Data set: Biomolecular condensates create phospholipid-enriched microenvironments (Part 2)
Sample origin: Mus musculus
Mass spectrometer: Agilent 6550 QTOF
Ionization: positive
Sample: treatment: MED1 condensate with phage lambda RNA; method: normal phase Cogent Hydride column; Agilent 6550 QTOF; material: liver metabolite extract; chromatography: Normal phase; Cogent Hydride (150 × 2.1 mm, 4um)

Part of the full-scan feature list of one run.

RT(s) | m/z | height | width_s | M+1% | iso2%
50 | 256.2 | 1.7e4 | 18 | - | -
50 | 151.1 | 1.5e4 | 19 | - | -
50 | 207.1 | 1.4e4 | 20 | - | -
50 | 235.2 | 1.1e4 | 31 | - | -
51 | 295.2 | 2.1e4 | 22 | - | -
51 | 348.2 | 1.2e4 | 18 | - | -
52 | 416.3 | 2.4e4 | 21 | - | -
52 | 298.2 | 1.8e4 | 21 | - | -
52 | 413.4 | 1.7e4 | 13 | - | -
52 | 427.4 | 1.6e4 | 20 | - | -
53 | 265.2 | 2.0e4 | 14 | - | -
53 | 454.4 | 1.3e4 | 21 | - | -
53 | 364.3 | 1.1e4 | 9 | - | -
53 | 382.3 | 9.7e3 | 43 | - | -
54 | 302.2 | 3.2e4 | 29 | - | -
54 | 674.3 | 2.8e4 | 10 | 35 | -
54 | 247.1 | 2.4e4 | 34 | - | -
54 | 411.3 | 1.9e4 | 43 | - | -
54 | 433.2 | 1.7e4 | 41 | - | -
54 | 632.2 | 1.7e4 | 9 | - | -
54 | 302.2 | 1.6e4 | 28 | - | -
54 | 689.2 | 1.4e4 | 8 | - | -
54 | 350.3 | 1.4e4 | 36 | - | -
54 | 675.2 | 1.4e4 | 8 | - | -
54 | 458.4 | 1.4e4 | 44 | - | -
54 | 456.4 | 1.2e4 | 44 | - | -
54 | 695.4 | 1.2e4 | 9 | - | -
54 | 423.4 | 1.2e4 | 42 | - | -
54 | 365.3 | 1.1e4 | 8 | - | -
54 | 470.4 | 1.0e4 | 51 | - | -
54 | 703.2 | 9.1e3 | 5 | - | -
55 | 167.1 | 2.9e4 | 25 | - | -
55 | 193.1 | 1.8e4 | 44 | - | -
55 | 380.3 | 1.8e4 | 12 | - | -
55 | 151.1 | 1.4e4 | 6 | - | -
55 | 135.1 | 1.1e4 | 25 | - | -
55 | 177.1 | 9.1e3 | 7 | - | -
55 | 319.2 | 8.5e3 | 25 | - | -
56 | 383.3 | 3.1e4 | 43 | - | -
56 | 95.1 | 3.0e4 | 42 | - | -
56 | 270.2 | 2.5e4 | 9 | - | -
56 | 367.4 | 2.4e4 | 41 | - | -
56 | 395.3 | 2.2e4 | 28 | 35 | -
56 | 427.4 | 1.8e4 | 5 | - | -
56 | 354.2 | 1.6e4 | 24 | - | -
56 | 237.2 | 1.5e4 | 42 | - | -
56 | 460.3 | 1.5e4 | 22 | - | -
56 | 466.4 | 1.5e4 | 6 | - | -
56 | 349.2 | 1.3e4 | 10 | - | -
56 | 454.4 | 1.2e4 | 9 | - | -
56 | 221.1 | 1.2e4 | 21 | - | -
56 | 468.4 | 1.1e4 | 43 | - | -
56 | 502.3 | 1.0e4 | 5 | - | -
56 | 483.4 | 8.5e3 | 10 | - | -
56 | 451.4 | 8.4e3 | 20 | - | -
57 | 386.3 | 3.1e4 | 13 | - | -
57 | 424.4 | 2.8e4 | 10 | - | -
57 | 242.2 | 2.2e4 | 41 | - | -
57 | 413.4 | 2.0e4 | 11 | - | -
57 | 439.4 | 1.9e4 | 42 | - | -
57 | 409.4 | 1.9e4 | 43 | - | -
57 | 510.4 | 1.9e4 | 6 | - | -
57 | 343.2 | 1.8e4 | 31 | - | -
57 | 428.4 | 1.8e4 | 11 | - | -
57 | 284.2 | 1.8e4 | 42 | - | -
57 | 309.3 | 1.7e4 | 40 | - | -
57 | 290.2 | 1.6e4 | 39 | - | -
57 | 467.4 | 1.6e4 | 28 | - | -
57 | 274.2 | 1.5e4 | 43 | - | -
57 | 133.1 | 1.4e4 | 42 | - | -
57 | 348.2 | 1.3e4 | 6 | - | -
57 | 323.2 | 1.2e4 | 40 | - | -
57 | 495.5 | 1.2e4 | 37 | - | -
57 | 115.1 | 1.0e4 | 32 | - | -
57 | 340.3 | 1.0e4 | 42 | - | -
57 | 351.3 | 1.0e4 | 42 | - | -
57 | 249.2 | 9.0e3 | 26 | - | -
57 | 393.4 | 8.1e3 | 8 | - | -
58 | 225.1 | 3.4e4 | 42 | 26 | -
58 | 197.1 | 2.9e4 | 42 | - | -
58 | 237.2 | 2.9e4 | 41 | - | -
58 | 381.3 | 2.7e4 | 43 | - | -
58 | 385.3 | 2.7e4 | 32 | - | -
58 | 295.2 | 2.4e4 | 22 | - | -
58 | 227.1 | 2.3e4 | 42 | - | -
58 | 259.2 | 2.3e4 | 37 | - | -
58 | 137.1 | 2.3e4 | 8 | - | -
58 | 281.2 | 2.1e4 | 19 | - | -
58 | 279.2 | 2.0e4 | 25 | - | -
58 | 311.2 | 1.9e4 | 42 | - | -
58 | 309.2 | 1.8e4 | 41 | - | -
58 | 119.1 | 1.8e4 | 41 | - | -
58 | 165.1 | 1.7e4 | 41 | - | -
58 | 469.4 | 1.7e4 | 13 | - | -
58 | 323.3 | 1.5e4 | 35 | - | -
58 | 323.3 | 1.5e4 | 26 | - | -
58 | 311.2 | 1.4e4 | 43 | - | -
58 | 207.1 | 1.4e4 | 42 | - | -
58 | 224.1 | 1.2e4 | 45 | - | -
58 | 497.4 | 1.1e4 | 5 | - | -
58 | 179.1 | 1.1e4 | 40 | - | -
58 | 91.1 | 1.0e4 | 35 | - | -
58 | 272.2 | 1.0e4 | 43 | - | -
58 | 208.1 | 1.0e4 | 26 | - | -
58 | 465.4 | 8.5e3 | 10 | - | -
59 | 540.4 | 3.3e4 | 6 | - | -
59 | 526.4 | 3.3e4 | 29 | - | -
59 | 318.2 | 3.1e4 | 41 | - | -
59 | 253.2 | 3.0e4 | 42 | 29 | -
59 | 97.1 | 2.8e4 | 42 | - | -
59 | 211.2 | 2.8e4 | 42 | - | -
59 | 169.1 | 2.6e4 | 42 | - | -
59 | 197.2 | 2.4e4 | 41 | - | -
59 | 121.1 | 1.9e4 | 44 | - | -
59 | 241.1 | 1.9e4 | 42 | - | -
59 | 185.2 | 1.7e4 | 19 | - | -
59 | 426.4 | 1.6e4 | 17 | - | -
59 | 267.2 | 1.5e4 | 43 | - | -
59 | 365.3 | 1.3e4 | 31 | - | -
59 | 265.1 | 1.3e4 | 27 | - | -
59 | 481.5 | 1.2e4 | 14 | - | -
59 | 277.2 | 1.2e4 | 38 | - | -
59 | 135.1 | 1.1e4 | 14 | - | -
59 | 147.1 | 1.0e4 | 41 | - | -
59 | 451.4 | 1.0e4 | 25 | - | -
59 | 155.1 | 1.0e4 | 41 | - | -
59 | 309.2 | 9.5e3 | 40 | - | -
59 | 359.3 | 9.1e3 | 26 | - | -
59 | 352.2 | 9.0e3 | 24 | - | -
59 | 93.1 | 8.6e3 | 10 | - | -
60 | 253.2 | 3.3e4 | 41 | 26 | -
60 | 556.4 | 3.1e4 | 5 | - | -
60 | 239.2 | 2.9e4 | 42 | - | -
60 | 377.2 | 2.7e4 | 6 | - | -
60 | 570.5 | 2.5e4 | 34 | - | -
60 | 518.3 | 2.5e4 | 6 | - | -
60 | 582.3 | 2.5e4 | 6 | - | -
60 | 584.5 | 2.4e4 | 5 | - | -
60 | 397.3 | 2.3e4 | 43 | - | -
60 | 399.3 | 2.3e4 | 15 | - | -
60 | 414.4 | 2.3e4 | 18 | - | -
60 | 139.1 | 1.7e4 | 33 | - | -
60 | 111.1 | 1.7e4 | 41 | - | -
60 | 347.2 | 1.2e4 | 25 | - | -
60 | 455.4 | 1.2e4 | 27 | - | -
60 | 387.3 | 9.3e3 | 23 | - | -
60 | 417.3 | 7.7e3 | 15 | - | -
61 | 329.2 | 2.3e4 | 28 | - | -
61 | 265.2 | 2.2e4 | 20 | - | -
61 | 600.5 | 2.1e4 | 5 | - | -
61 | 614.5 | 1.7e4 | 28 | - | -
61 | 361.2 | 1.7e4 | 14 | - | -
61 | 379.2 | 1.5e4 | 15 | - | -
61 | 245.2 | 1.5e4 | 42 | - | -
61 | 903.4 | 1.4e4 | 9 | - | -
61 | 177.1 | 1.0e4 | 11 | - | -
62 | 297.2 | 2.1e4 | 8 | - | -
62 | 357.3 | 1.8e4 | 46 | - | -
62 | 228.2 | 1.5e4 | 20 | - | -
62 | 166.1 | 1.3e4 | 41 | - | -
62 | 303.2 | 1.0e4 | 32 | - | -
63 | 386.3 | 3.1e4 | 8 | - | -
63 | 167.1 | 2.9e4 | 5 | - | -
63 | 186.1 | 1.1e4 | 22 | - | -
63 | 342.2 | 1.1e4 | 42 | - | -
63 | 954.1 | 9.7e3 | 6 | - | -
64 | 416.2 | 2.9e4 | 42 | - | -
64 | 901.3 | 2.5e4 | 20 | - | -
64 | 298.3 | 2.2e4 | 15 | - | -
64 | 114.1 | 8.5e3 | 8 | - | -
65 | 481.5 | 1.0e4 | 8 | - | -
65 | 275.2 | 9.5e3 | 7 | - | -
65 | 925.2 | 9.4e3 | 4 | - | -
66 | 202.1 | 2.9e4 | 39 | - | -
66 | 275.1 | 2.1e4 | 17 | - | -
66 | 228.2 | 1.5e4 | 13 | - | -
66 | 151.1 | 1.3e4 | 5 | - | -
66 | 201.2 | 1.2e4 | 24 | - | -
66 | 110.1 | 1.2e4 | 15 | - | -
66 | 418.2 | 9.7e3 | 32 | - | -
66 | 418.3 | 9.5e3 | 8 | - | -
67 | 531.3 | 3.2e4 | 8 | - | -
67 | 315.2 | 2.5e4 | 42 | - | -
67 | 398.4 | 2.2e4 | 43 | - | -
67 | 482.4 | 1.8e4 | 33 | - | -
67 | 189.1 | 1.7e4 | 12 | - | -
67 | 215.2 | 1.6e4 | 42 | - | -
67 | 453.4 | 1.5e4 | 41 | - | -
67 | 496.4 | 1.2e4 | 32 | - | -
67 | 812.3 | 1.2e4 | 4 | - | -
67 | 207.2 | 1.2e4 | 16 | - | -
67 | 345.3 | 1.1e4 | 11 | - | -
67 | 135.1 | 1.1e4 | 11 | - | -
67 | 173.1 | 1.1e4 | 39 | - | -
67 | 375.3 | 1.0e4 | 23 | - | -
67 | 479.5 | 9.0e3 | 27 | - | -
68 | 167.1 | 3.3e4 | 11 | - | -
68 | 267.2 | 2.8e4 | 42 | - | -
68 | 416.3 | 2.7e4 | 23 | - | -
68 | 385.3 | 2.6e4 | 8 | - | -
